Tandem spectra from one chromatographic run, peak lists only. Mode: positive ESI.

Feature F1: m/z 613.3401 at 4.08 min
strong (>30%): 613.3396

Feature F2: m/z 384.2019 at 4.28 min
strong (>30%): 384.2010
medium (5-30%): 133.0869 381.6962

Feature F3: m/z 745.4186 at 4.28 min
strong (>30%): 745.4174

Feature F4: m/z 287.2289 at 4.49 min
strong (>30%): 184.1676
medium (5-30%): 127.1112 128.1128 185.1682
weak (<5%): 109.1043

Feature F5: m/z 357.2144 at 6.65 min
strong (>30%): 219.1721
medium (5-30%): 121.0386 139.0484 203.1386 220.1751
weak (<5%): 254.2433

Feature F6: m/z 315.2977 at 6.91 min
strong (>30%): 254.2445
medium (5-30%): 227.2010 255.2493 298.2718 299.2730
weak (<5%): 228.2045

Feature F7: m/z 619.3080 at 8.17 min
strong (>30%): 617.4185 619.3066
medium (5-30%): 499.3639
weak (<5%): 617.3553

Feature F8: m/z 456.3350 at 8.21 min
strong (>30%): 456.3304
medium (5-30%): 354.3369 371.1728

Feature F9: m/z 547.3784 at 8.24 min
strong (>30%): 547.3781
weak (<5%): 184.0699

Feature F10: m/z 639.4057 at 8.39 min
strong (>30%): 639.4041
weak (<5%): 243.1222

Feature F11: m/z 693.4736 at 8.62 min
strong (>30%): 693.4734

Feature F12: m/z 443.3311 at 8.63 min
strong (>30%): 443.3312
medium (5-30%): 340.3156 441.3154

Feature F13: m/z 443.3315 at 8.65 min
strong (>30%): 443.3311
medium (5-30%): 283.2584 340.3177

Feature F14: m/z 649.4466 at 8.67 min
strong (>30%): 649.4468

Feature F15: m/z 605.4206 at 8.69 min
strong (>30%): 605.4219

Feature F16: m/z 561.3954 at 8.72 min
strong (>30%): 561.3947

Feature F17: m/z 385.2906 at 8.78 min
strong (>30%): 385.2906
medium (5-30%): 297.2756
weak (<5%): 298.2800 324.3196

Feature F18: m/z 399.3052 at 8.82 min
strong (>30%): 399.3058
medium (5-30%): 309.2753 310.2780 324.3219 325.3252
weak (<5%): 311.2939

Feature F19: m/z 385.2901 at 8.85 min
strong (>30%): 297.2774 385.2900
medium (5-30%): 298.2795 298.3443 324.3217
weak (<5%): 134.1173 283.2622

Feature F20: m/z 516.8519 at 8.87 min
strong (>30%): 133.0857 166.0885 177.1100 333.1845
medium (5-30%): 144.0741 188.1021 283.2603 289.1593 375.2048 377.2076 481.2594 494.3070

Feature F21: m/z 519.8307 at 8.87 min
strong (>30%): 519.8305
medium (5-30%): 133.0853 144.0748 145.1202 162.9881 166.0890 177.1079 180.9957 333.1859 375.1997 457.1753 517.3721

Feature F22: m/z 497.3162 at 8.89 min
strong (>30%): 497.3161
medium (5-30%): 133.0869 177.1104
weak (<5%): 144.0757 166.0878 188.0991 333.1843 375.1956 377.2116 421.2409 435.2050 463.2358 494.3044 494.8030 495.3085

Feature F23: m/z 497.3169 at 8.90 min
strong (>30%): 497.3166
medium (5-30%): 133.0855 144.0744 166.0895 177.1079 289.1558 333.1834 377.2169 419.2164 427.2086
weak (<5%): 188.0983 481.2462 494.8106

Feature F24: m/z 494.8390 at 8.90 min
strong (>30%): 133.0872 144.0762 166.0885 177.1101 282.2715 289.1579 333.1845 421.2368 481.2582

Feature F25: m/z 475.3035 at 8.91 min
strong (>30%): 475.3022
medium (5-30%): 144.0759 177.1085 282.2708 333.1851 472.2990 472.7958 473.3425
weak (<5%): 221.1362 331.1648 399.2562 400.3023

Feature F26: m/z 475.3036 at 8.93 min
strong (>30%): 475.3037
medium (5-30%): 133.0855 144.0721 177.1122 282.2784 333.1826 472.2919 473.3426
weak (<5%): 289.1612 375.2131

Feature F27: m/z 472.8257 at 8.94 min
strong (>30%): 133.0840 144.0772 166.0886 177.1112 221.1324 282.2732 289.1637 333.1868 377.2130 437.2395 438.2326

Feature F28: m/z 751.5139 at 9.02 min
strong (>30%): 751.5145
weak (<5%): 133.0855

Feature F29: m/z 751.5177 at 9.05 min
strong (>30%): 751.5167

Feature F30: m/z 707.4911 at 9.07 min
strong (>30%): 707.4907
weak (<5%): 707.3555 707.3993

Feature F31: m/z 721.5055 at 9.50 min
strong (>30%): 721.5045
weak (<5%): 720.4464

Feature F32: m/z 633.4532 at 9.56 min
strong (>30%): 633.4526
weak (<5%): 283.2567

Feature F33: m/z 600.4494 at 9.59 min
strong (>30%): 600.4487
weak (<5%): 133.0874 311.2950

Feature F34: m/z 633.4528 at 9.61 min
strong (>30%): 633.4529
weak (<5%): 599.3863

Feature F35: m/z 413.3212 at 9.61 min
strong (>30%): 413.3200
medium (5-30%): 325.3065

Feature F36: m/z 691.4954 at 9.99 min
strong (>30%): 691.4952
weak (<5%): 133.0846

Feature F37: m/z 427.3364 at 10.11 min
strong (>30%): 427.3367
medium (5-30%): 339.3228

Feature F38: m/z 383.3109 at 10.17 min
strong (>30%): 383.3093
medium (5-30%): 338.3721 350.3769 368.3825

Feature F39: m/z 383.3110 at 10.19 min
strong (>30%): 383.3105
medium (5-30%): 338.3718 368.3874
weak (<5%): 350.3721

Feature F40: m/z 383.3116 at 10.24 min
strong (>30%): 383.3112
weak (<5%): 214.2523 368.3903

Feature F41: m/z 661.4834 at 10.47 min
strong (>30%): 661.4856
weak (<5%): 659.4753

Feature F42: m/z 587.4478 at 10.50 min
strong (>30%): 587.4481
weak (<5%): 585.3802

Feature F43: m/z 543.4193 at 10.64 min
strong (>30%): 543.4193
weak (<5%): 541.3536

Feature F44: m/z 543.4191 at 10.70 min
strong (>30%): 543.4205

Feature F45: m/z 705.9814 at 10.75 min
strong (>30%): 133.0834 144.0760 177.1113 188.0971 221.1342 333.1806 377.2123
medium (5-30%): 124.0786 166.0902 421.2418 422.2480

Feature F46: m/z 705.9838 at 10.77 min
strong (>30%): 133.0841 144.0748 166.0893 177.1076 188.0971 221.1322 232.1209 377.2090

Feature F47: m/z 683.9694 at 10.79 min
strong (>30%): 133.0858 144.0774 166.0875 177.1120 188.1035 331.1709 377.2161
medium (5-30%): 421.2406

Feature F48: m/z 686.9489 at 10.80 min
strong (>30%): 686.9503
medium (5-30%): 133.0857 166.0877 377.2103

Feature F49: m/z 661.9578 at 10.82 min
strong (>30%): 133.0847 144.0755 166.0902 177.1086 188.0981 210.1161 221.1368 333.1841 377.2145 421.2356 659.4617
medium (5-30%): 124.0767 419.2203

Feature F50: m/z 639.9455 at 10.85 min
strong (>30%): 133.0841 144.0754 166.0913 177.1115 188.1005 221.1334 333.1841 443.2833

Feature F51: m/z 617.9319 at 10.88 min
strong (>30%): 133.0856 144.0763 166.0882 177.1105 615.4408
medium (5-30%): 169.1953 188.1023 210.1118 221.1354 297.3098 377.2137 378.2168 421.2392 613.3317

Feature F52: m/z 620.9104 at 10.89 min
strong (>30%): 620.9088
medium (5-30%): 133.0844 144.0767 166.0870 377.2141 421.2426
weak (<5%): 333.1837

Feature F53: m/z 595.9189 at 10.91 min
strong (>30%): 133.0847 177.1090 377.2149 569.2923
medium (5-30%): 166.0878 188.1023 199.0895 525.2773

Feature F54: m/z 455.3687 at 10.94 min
strong (>30%): 455.3690
medium (5-30%): 367.3560 397.3657 398.3664
weak (<5%): 109.1025

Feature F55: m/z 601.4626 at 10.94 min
strong (>30%): 601.4639
medium (5-30%): 165.0563 598.3961 598.8974 599.3896
weak (<5%): 599.8983

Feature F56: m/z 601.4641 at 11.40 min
strong (>30%): 601.4639
medium (5-30%): 599.4445

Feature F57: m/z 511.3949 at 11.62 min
strong (>30%): 511.3937

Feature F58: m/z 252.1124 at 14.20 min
strong (>30%): 176.1412 252.1126
medium (5-30%): 119.0743 132.0811 133.0867 134.0959 144.0791 146.0944 148.1096 158.0946 159.1017 160.1101 162.0886 177.1428 184.0499 212.0845
weak (<5%): 115.0541 120.0790 143.0725 145.0881 147.1027 194.0676

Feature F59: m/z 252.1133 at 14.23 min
strong (>30%): 134.0955 176.1418 252.1128
medium (5-30%): 117.0711 118.0638 119.0823 130.0648 132.0815 133.0874 143.0714 144.0811 145.0866 146.0953 147.1041 158.0944 159.1025 160.1115 162.0894 177.1457 184.0499 194.0700
weak (<5%): 115.0555

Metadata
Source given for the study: Homo sapiens
Acquired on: maXis
Run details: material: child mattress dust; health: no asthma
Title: Mattress Dust
MassIVE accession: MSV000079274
